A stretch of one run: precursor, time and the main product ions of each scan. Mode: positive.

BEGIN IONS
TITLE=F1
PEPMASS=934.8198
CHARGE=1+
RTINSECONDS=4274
311.369 3
585.668 6
587.699 22
589.695 4
605.674 2
606.696 2
613.696 2
635.754 3
637.758 12
639.798 3
649.693 7
650.698 5
651.691 8
652.706 2
676.684 3
677.697 4
900.023 3
916.140 2
917.931 100
918.700 3
END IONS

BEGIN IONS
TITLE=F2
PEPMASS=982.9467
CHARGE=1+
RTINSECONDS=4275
637.679 59
649.665 6
651.736 13
653.650 7
654.658 6
671.698 6
673.700 6
675.740 6
677.679 9
678.762 9
682.763 10
683.781 10
697.633 27
698.617 9
699.723 7
701.758 19
703.699 10
725.750 9
948.010 7
964.118 10
965.139 36
965.983 100
END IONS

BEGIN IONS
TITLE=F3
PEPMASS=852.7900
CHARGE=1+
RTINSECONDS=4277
551.680 14
552.667 43
553.641 42
577.680 23
578.681 86
579.647 100
835.948 13
END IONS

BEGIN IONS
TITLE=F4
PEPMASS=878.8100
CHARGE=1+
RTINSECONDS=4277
576.731 2
577.679 29
578.695 95
579.665 100
603.696 12
604.681 45
605.664 56
606.669 2
860.965 3
861.941 30
END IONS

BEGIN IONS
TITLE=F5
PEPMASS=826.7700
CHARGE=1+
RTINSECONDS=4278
551.669 26
552.645 88
553.584 100
554.190 3
581.756 2
END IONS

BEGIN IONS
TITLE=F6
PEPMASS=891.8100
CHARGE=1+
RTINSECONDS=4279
95.086 85
125.106 46
184.074 62
194.005 65
221.814 53
287.238 100
311.791 60
316.274 58
409.065 62
565.344 53
641.928 54
711.550 60
804.804 60
END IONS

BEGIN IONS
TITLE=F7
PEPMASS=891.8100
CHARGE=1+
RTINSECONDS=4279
287.290 28
533.587 23
551.643 36
553.616 23
561.659 27
571.637 28
575.752 21
576.633 29
587.660 17
591.000 24
591.745 49
593.744 21
604.689 23
605.736 34
607.796 20
609.745 33
618.726 22
649.709 25
845.761 20
873.229 21
874.160 100
875.058 66
END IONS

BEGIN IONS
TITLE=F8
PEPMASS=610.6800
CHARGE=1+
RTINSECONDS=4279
591.987 100
592.952 6
END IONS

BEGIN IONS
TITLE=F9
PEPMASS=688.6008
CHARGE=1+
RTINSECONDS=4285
367.424 3
369.443 100
370.230 2
519.775 2
669.914 4
670.858 9
671.748 18
END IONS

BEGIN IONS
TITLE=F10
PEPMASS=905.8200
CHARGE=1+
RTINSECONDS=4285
579.728 2
602.700 4
603.733 20
604.732 62
605.696 100
606.675 88
607.705 6
608.709 4
621.678 2
631.696 4
632.692 4
870.991 3
888.040 3
888.975 46
END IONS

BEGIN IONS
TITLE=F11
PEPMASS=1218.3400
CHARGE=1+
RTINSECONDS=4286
608.670 51
609.673 100
610.677 49
END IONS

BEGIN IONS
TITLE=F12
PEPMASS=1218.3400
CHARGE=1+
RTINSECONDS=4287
608.883 52
609.823 100
610.784 47
END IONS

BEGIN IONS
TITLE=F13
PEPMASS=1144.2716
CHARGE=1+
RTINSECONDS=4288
247.292 9
329.100 11
370.258 10
509.673 10
513.526 12
640.278 21
641.965 18
704.971 7
748.637 11
779.653 18
795.926 10
808.638 29
892.756 20
923.156 11
944.105 10
999.984 28
1080.443 19
1086.152 9
1103.072 24
1107.932 9
1126.339 100
1127.364 74
END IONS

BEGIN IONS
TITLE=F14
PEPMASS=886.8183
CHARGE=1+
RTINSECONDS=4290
527.670 8
528.589 11
529.666 3
530.675 5
545.655 5
546.570 9
547.597 3
556.668 3
574.724 3
601.628 57
602.640 100
603.667 37
604.634 69
605.690 4
606.696 7
617.583 3
618.690 3
629.692 14
630.701 24
867.980 6
868.924 57
869.921 14
END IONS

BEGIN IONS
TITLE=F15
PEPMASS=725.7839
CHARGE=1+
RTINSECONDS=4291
118.123 8
296.331 13
352.394 12
590.659 8
608.670 100
END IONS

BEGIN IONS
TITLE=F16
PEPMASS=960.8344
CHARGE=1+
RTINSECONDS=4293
609.642 2
611.633 22
613.684 9
614.687 2
615.717 6
637.718 3
638.765 2
639.710 46
641.696 3
675.660 4
677.774 2
925.953 5
943.946 100
944.709 3
END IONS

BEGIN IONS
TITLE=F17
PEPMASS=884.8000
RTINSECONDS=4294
535.609 7
537.619 7
538.633 18
539.689 15
561.663 8
585.611 6
587.740 10
589.662 7
599.673 4
600.734 3
601.642 5
602.734 3
610.741 3
611.727 4
625.723 4
626.676 9
627.646 12
628.686 3
866.187 3
867.175 13
867.971 100
868.776 3
END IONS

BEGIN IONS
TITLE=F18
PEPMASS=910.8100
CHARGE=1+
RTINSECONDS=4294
561.681 6
563.667 12
564.685 38
565.667 32
587.669 4
610.763 4
611.766 6
613.707 5
624.748 2
625.654 9
626.761 10
627.734 9
628.638 5
629.652 3
651.721 4
652.691 4
653.673 9
654.730 3
875.952 2
892.017 5
893.042 15
893.975 100
END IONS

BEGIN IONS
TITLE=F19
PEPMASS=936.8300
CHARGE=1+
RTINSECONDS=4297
586.702 3
587.652 9
589.662 11
590.682 33
591.664 33
605.702 3
606.667 2
613.811 3
614.743 4
615.659 6
636.637 4
637.736 7
639.722 3
651.672 7
652.707 7
653.690 9
654.665 2
678.793 2
679.795 3
918.087 4
919.087 12
919.950 100
END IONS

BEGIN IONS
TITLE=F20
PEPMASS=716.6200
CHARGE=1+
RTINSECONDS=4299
369.383 55
370.392 100
371.412 58
575.676 3
698.118 2
699.591 35
END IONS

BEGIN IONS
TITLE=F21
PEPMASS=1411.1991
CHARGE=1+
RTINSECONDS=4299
469.122 13
627.811 19
645.171 10
689.443 19
756.787 9
763.002 11
763.989 11
774.800 11
782.550 15
783.932 48
784.822 22
800.906 14
802.105 10
829.159 29
834.847 18
850.904 21
947.307 14
1244.509 12
1280.831 12
1317.639 21
1352.788 25
1393.399 100
END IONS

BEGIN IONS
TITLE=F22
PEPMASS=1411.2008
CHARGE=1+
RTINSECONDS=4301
634.639 33
654.857 35
661.709 30
711.016 26
732.112 20
753.945 28
762.001 39
762.875 28
764.696 65
802.971 58
804.715 30
805.796 60
1028.390 62
1034.352 35
1111.218 39
1122.963 21
1145.799 38
1200.416 38
1355.044 31
1394.420 40
1395.377 94
1396.594 100
END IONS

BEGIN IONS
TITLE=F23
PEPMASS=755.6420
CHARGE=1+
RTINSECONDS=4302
608.896 4
609.893 44
610.800 100
614.553 4
624.903 2
697.834 3
711.973 4
737.970 25
738.958 3
END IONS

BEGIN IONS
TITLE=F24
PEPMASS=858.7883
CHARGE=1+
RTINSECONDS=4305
184.158 11
537.624 96
561.769 3
575.660 23
576.558 4
577.652 13
585.669 21
599.722 7
601.616 99
602.676 12
604.785 5
688.903 3
798.992 7
801.013 3
803.005 4
815.190 3
823.068 5
823.927 4
827.077 3
830.928 4
840.868 88
841.914 100
END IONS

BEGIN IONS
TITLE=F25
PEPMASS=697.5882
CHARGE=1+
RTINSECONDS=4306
327.379 22
367.345 26
369.371 25
381.381 21
395.418 24
409.366 46
421.351 36
435.391 34
449.424 28
463.419 31
475.426 31
477.483 25
489.463 61
491.558 21
503.495 33
543.581 30
571.603 34
580.749 100
583.639 22
585.617 26
627.603 24
679.722 56
END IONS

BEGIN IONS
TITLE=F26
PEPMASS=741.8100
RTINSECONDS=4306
132.138 16
133.142 5
608.670 5
609.673 35
610.676 100
END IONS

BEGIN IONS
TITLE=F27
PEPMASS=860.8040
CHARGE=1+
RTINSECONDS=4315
561.614 30
563.651 37
575.607 8
577.762 3
578.753 3
587.684 48
589.752 10
601.690 5
602.741 3
603.762 8
604.856 4
800.971 3
826.039 8
842.973 24
843.949 100
END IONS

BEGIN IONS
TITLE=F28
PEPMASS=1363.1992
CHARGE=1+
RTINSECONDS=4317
593.568 21
604.959 16
695.658 4
708.742 8
710.997 9
735.965 20
736.815 43
737.808 26
751.862 9
753.905 100
894.096 35
997.069 34
1062.425 56
1093.071 14
1140.072 19
1251.518 12
1278.610 19
1303.330 12
1306.379 39
1317.570 11
1329.755 6
1345.639 67
END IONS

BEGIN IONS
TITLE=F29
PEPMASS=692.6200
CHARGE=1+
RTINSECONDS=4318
369.438 44
370.417 100
551.626 3
579.807 2
660.889 2
674.848 16
675.826 71
END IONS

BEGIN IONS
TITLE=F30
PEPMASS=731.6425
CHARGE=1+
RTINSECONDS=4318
184.071 47
364.105 4
392.444 3
393.315 4
421.263 4
591.867 5
605.795 3
645.862 4
647.856 6
671.139 6
671.852 7
672.971 13
673.909 16
675.679 4
682.008 6
687.822 8
689.869 8
695.787 6
696.806 3
699.825 4
713.682 100
714.885 33
END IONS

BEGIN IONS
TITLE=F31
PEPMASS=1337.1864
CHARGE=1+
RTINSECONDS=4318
601.105 12
653.986 12
681.622 17
683.917 13
706.688 13
708.876 17
709.822 21
710.789 52
725.714 30
727.014 35
728.680 13
732.869 12
734.896 36
736.936 15
737.973 15
753.724 12
754.879 24
762.855 17
863.089 13
977.043 14
1319.526 100
1320.199 25
END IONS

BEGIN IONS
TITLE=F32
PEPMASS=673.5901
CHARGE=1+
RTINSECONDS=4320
301.373 35
343.381 28
357.393 35
369.458 48
371.424 42
385.406 74
397.413 61
411.489 60
425.460 42
439.482 44
451.491 50
453.470 36
465.508 100
479.528 45
491.574 32
493.581 39
505.584 46
533.622 34
545.614 39
547.600 45
561.603 56
655.775 61
END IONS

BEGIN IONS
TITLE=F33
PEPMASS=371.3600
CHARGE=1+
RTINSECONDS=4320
135.102 40
136.092 55
148.162 35
149.186 37
162.176 71
163.162 37
176.217 37
190.235 51
204.234 53
205.191 39
216.258 42
217.260 43
220.225 41
234.293 74
244.260 96
245.292 100
258.322 42
259.270 71
260.310 61
261.319 71
274.311 38
288.335 56
END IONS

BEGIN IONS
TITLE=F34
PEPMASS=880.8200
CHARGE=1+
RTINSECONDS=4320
551.603 3
552.635 6
553.679 6
577.682 25
578.683 81
579.675 100
580.685 65
581.667 67
605.687 23
606.704 75
607.682 95
863.027 5
863.939 22
END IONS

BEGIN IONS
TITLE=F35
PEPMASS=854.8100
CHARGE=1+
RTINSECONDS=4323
551.626 18
552.629 54
553.602 58
579.657 23
580.646 87
581.608 100
582.293 3
END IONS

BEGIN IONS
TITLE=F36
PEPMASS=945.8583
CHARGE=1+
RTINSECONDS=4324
587.703 5
589.644 9
599.660 9
600.613 8
601.845 4
602.680 4
611.586 5
613.799 10
615.727 10
623.830 7
624.710 15
645.768 6
646.759 5
663.847 7
672.689 8
677.746 6
703.665 15
909.861 9
911.021 15
927.277 12
928.099 41
929.007 100
END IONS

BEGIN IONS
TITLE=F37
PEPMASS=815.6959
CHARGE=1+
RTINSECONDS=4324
184.105 100
185.088 7
780.014 8
797.103 4
797.952 47
798.929 3
END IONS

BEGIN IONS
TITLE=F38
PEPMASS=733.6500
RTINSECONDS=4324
184.073 100
185.077 13
351.228 4
END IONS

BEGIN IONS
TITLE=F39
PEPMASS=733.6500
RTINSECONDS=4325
184.081 100
185.074 6
351.398 7
496.417 3
545.541 2
634.912 5
635.949 7
646.816 2
673.030 3
673.660 6
674.863 4
675.810 4
682.983 2
697.886 7
698.968 4
714.887 11
715.895 26
716.889 26
END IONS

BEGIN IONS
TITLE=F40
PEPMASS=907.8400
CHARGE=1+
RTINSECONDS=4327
577.715 3
578.638 5
579.654 6
580.667 4
603.706 7
604.700 32
605.675 69
606.674 92
607.649 100
608.674 72
609.673 5
610.780 3
632.750 4
633.784 9
634.690 8
890.155 5
890.953 30
END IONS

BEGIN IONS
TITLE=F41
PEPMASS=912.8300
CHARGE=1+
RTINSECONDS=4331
563.694 14
565.766 4
566.700 8
567.719 5
589.678 12
591.758 3
613.742 13
615.695 2
626.790 3
627.694 8
628.670 4
629.684 6
639.778 5
653.844 3
654.710 5
655.735 8
894.198 6
895.294 20
896.004 100
896.756 2
END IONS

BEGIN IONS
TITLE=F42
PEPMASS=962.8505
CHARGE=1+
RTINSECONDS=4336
613.833 15
615.803 7
617.731 38
623.681 2
635.684 5
639.717 6
641.762 42
643.829 3
675.708 3
677.755 9
678.852 2
679.723 13
680.760 3
681.767 5
705.728 9
706.827 4
906.104 4
907.006 9
928.123 6
945.212 16
946.012 100
946.633 7
END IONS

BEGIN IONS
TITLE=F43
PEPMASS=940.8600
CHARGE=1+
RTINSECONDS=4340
589.732 6
590.704 14
591.691 16
599.643 3
600.684 2
601.618 3
619.767 4
639.707 2
640.784 7
641.670 11
643.821 3
655.710 12
656.726 7
657.698 4
658.727 2
683.842 7
684.745 4
922.065 7
923.028 18
924.010 100
925.022 2
END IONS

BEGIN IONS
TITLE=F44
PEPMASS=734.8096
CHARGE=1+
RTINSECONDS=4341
184.085 34
185.070 6
300.327 2
356.422 4
367.192 4
371.449 2
675.818 3
717.028 8
718.043 27
718.913 100
END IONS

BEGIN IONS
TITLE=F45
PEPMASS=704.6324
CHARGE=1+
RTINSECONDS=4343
95.087 4
109.100 6
126.881 5
134.877 3
140.059 5
148.121 4
183.997 3
184.073 100
184.157 3
184.163 3
185.077 9
208.785 4
268.198 4
285.939 4
351.693 5
393.796 4
581.969 4
609.667 5
END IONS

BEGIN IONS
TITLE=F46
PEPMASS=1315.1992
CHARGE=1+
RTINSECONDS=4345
534.767 19
605.630 19
608.680 21
612.791 25
664.725 18
667.033 23
676.585 23
678.022 24
680.862 97
682.776 30
703.439 30
707.121 33
708.860 37
740.658 21
754.009 19
906.872 23
999.330 18
1016.269 38
1271.718 19
1280.501 47
1297.505 100
1298.307 51
END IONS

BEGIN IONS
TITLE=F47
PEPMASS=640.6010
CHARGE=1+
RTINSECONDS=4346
95.086 71
120.943 64
133.974 60
237.230 66
239.207 75
372.353 58
406.925 89
421.431 73
486.186 56
491.230 57
564.635 100
608.663 88
END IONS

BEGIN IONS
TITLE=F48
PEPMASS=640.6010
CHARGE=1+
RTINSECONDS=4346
247.268 12
278.282 10
283.262 13
293.200 13
297.358 26
311.234 18
336.349 10
356.292 15
370.415 18
486.852 14
535.554 8
545.411 13
549.868 8
564.633 10
577.565 9
580.418 14
581.584 14
582.565 15
604.534 9
605.565 18
622.687 94
623.667 100
END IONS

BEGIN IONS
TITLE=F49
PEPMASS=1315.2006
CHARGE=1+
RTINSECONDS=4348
304.696 4
538.297 9
557.884 3
583.589 13
611.598 5
659.002 9
666.701 3
680.838 14
682.733 5
704.757 10
706.773 15
710.823 4
712.745 5
728.611 5
993.140 17
1089.695 4
1173.292 13
1258.125 8
1273.446 13
1281.377 12
1299.211 100
1299.909 5
END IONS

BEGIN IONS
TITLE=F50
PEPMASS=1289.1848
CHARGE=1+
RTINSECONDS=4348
580.482 11
651.666 8
653.706 11
654.773 9
662.788 11
678.700 67
680.712 9
700.792 12
706.649 36
714.451 11
904.860 7
931.352 9
1050.123 8
1055.622 8
1183.458 7
1189.545 11
1226.088 7
1253.394 9
1254.192 6
1271.405 100
1273.079 11
1280.424 12
END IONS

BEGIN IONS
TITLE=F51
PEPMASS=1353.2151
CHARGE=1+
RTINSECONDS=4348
505.515 17
626.812 36
724.723 24
742.852 89
743.598 43
744.781 17
748.830 17
750.880 20
752.834 52
768.778 26
792.850 18
1149.296 26
1232.234 23
1240.282 17
1242.605 29
1253.138 21
1293.495 22
1318.104 19
1318.762 16
1321.594 17
1334.484 37
1335.642 100
END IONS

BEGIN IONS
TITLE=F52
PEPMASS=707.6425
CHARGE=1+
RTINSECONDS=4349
184.163 29
185.207 5
312.259 5
357.444 11
441.453 5
477.846 4
592.664 5
595.916 4
618.686 5
620.619 6
649.118 11
649.866 8
656.144 7
661.994 8
663.638 4
665.861 4
675.084 5
675.805 4
681.186 4
689.586 83
690.835 100
691.613 11
END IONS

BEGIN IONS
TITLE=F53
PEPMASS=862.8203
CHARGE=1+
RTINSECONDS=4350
390.287 2
558.465 2
562.656 3
563.652 98
565.573 11
575.838 8
577.684 19
578.729 3
589.665 88
591.524 6
603.847 3
605.917 4
606.807 3
607.905 3
622.756 3
803.947 3
804.780 5
807.075 2
830.951 2
844.838 14
846.035 100
846.823 2
END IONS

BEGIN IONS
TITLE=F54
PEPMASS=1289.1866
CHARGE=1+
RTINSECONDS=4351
624.708 10
653.714 14
664.543 12
667.872 11
679.666 9
680.743 100
682.858 24
708.847 69
709.635 16
781.905 12
952.652 10
1131.024 10
1150.236 10
1215.177 10
1217.914 10
1231.243 12
1233.594 10
1248.542 10
1256.670 9
1272.276 11
1273.388 55
1274.119 12
END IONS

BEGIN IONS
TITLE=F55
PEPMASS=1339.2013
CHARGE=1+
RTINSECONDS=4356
544.677 18
707.777 15
712.664 19
733.689 16
737.044 28
737.874 40
763.860 23
764.917 25
765.865 46
766.487 15
809.892 13
974.122 18
1002.044 18
1080.419 24
1165.536 13
1280.618 24
1281.753 26
1296.818 18
1304.422 17
1306.022 19
1322.417 100
1323.263 16
END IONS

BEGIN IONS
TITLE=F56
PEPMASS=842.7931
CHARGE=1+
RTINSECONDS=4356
95.086 4
109.101 3
120.029 2
123.117 3
184.073 100
185.076 4
197.927 2
237.283 2
331.838 2
427.443 2
643.958 2
669.455 2
690.728 2
747.743 2
END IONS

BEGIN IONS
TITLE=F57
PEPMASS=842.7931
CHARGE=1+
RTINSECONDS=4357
184.075 23
521.753 12
547.563 5
559.674 4
562.635 5
564.733 5
568.633 4
569.645 4
586.744 7
657.734 9
730.945 5
740.859 5
783.004 14
784.978 6
806.861 4
807.991 4
811.031 6
812.968 6
815.052 6
824.939 100
825.936 17
834.466 6
END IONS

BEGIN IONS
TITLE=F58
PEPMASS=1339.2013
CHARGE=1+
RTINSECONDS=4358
587.643 18
700.800 26
702.877 16
711.587 39
712.834 19
714.559 17
728.690 24
730.907 29
736.865 90
737.824 19
750.822 17
754.998 15
756.906 18
762.913 21
763.904 16
764.823 66
776.695 15
778.855 14
1104.273 15
1227.175 16
1321.466 100
1322.720 14
END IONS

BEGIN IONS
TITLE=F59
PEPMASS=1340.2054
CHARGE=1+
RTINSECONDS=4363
652.868 28
701.850 25
706.759 25
707.706 41
717.699 24
730.722 52
734.699 77
735.896 58
753.772 18
754.771 19
756.757 19
765.049 39
768.032 28
982.217 25
1027.915 26
1219.591 18
1254.364 23
1278.945 27
1282.224 51
1307.508 18
1323.619 41
1324.497 100
END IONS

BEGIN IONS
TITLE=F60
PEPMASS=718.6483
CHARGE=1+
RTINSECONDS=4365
95.085 7
184.073 100
244.019 7
271.263 6
340.358 9
384.657 6
425.745 5
495.139 5
503.468 6
537.220 8
543.024 6
547.992 6
608.083 6
620.343 6
676.741 8
END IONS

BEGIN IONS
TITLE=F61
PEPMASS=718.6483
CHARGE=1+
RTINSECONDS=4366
184.200 3
369.427 100
370.322 3
397.468 38
577.682 5
699.987 2
701.009 9
701.805 18
END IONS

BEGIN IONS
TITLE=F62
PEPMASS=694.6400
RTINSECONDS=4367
93.120 17
95.085 22
125.841 15
172.970 19
202.241 15
226.206 20
327.229 100
356.388 77
357.393 68
386.943 22
513.423 18
545.808 19
636.709 22
END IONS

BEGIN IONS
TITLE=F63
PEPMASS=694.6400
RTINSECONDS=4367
327.297 38
369.429 42
370.441 100
371.414 59
386.161 2
540.906 3
554.644 2
566.851 3
579.657 3
607.733 3
634.613 4
635.791 3
636.712 4
638.790 7
648.805 4
659.361 7
662.866 2
675.966 5
676.782 34
677.787 64
END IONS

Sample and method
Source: Mus musculus; MERS coronavirus
Instrument: LTQ Orbitrap Velos
Dose: 5x10^6 pfu
Method: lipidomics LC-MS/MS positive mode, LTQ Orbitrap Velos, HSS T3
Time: day 7
Treatment: icMERS-CoV MA1 infection, 5x10^6 pfu
Strain: C57BL/6J-hDPP4
Material: lung
Dataset: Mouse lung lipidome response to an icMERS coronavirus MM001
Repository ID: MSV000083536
